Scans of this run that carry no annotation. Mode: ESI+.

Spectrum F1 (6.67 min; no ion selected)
strong (>30%): 156.1000
weak (<5%): 150.1000

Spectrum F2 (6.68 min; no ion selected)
strong (>30%): 156.1000
weak (<5%): 150.1000

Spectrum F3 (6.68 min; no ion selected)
strong (>30%): 156.1000

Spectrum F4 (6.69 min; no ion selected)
strong (>30%): 156.1000
weak (<5%): 150.1000

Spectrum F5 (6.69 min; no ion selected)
strong (>30%): 156.1000
weak (<5%): 150.1000

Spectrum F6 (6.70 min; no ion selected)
strong (>30%): 156.1000
weak (<5%): 150.1000

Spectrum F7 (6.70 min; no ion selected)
strong (>30%): 156.1000
weak (<5%): 150.1000

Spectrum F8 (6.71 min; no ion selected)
strong (>30%): 156.1000
weak (<5%): 150.1000

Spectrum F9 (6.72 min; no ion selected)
strong (>30%): 156.1000
weak (<5%): 150.1000

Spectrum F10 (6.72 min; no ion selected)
strong (>30%): 156.1000
weak (<5%): 150.1000

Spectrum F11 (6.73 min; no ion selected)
strong (>30%): 156.1000
weak (<5%): 150.1000

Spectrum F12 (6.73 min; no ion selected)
strong (>30%): 156.1000
weak (<5%): 150.1000

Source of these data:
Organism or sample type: Mus musculus
Acquired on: Waters Xevo-TQ-S
Preparation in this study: Frozen liver (~25 mg) extracted with methanol:water:chloroform with 13C/15N amino acid internal standards; polar phase dried, reconstituted in tributylamine/acetic acid; ion-pair reversed-phase UPLC (HSS T3) on Xevo TQ-S.
This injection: material: Liver; method: ion-pair reversed phase LC-MS/MS, Xevo TQ-S; treatment: TCDD; dose: 1.0 microgram per kilogram; time: 28 days
Project: Prj171 Mm TCDD RDDR-28D Male
Repository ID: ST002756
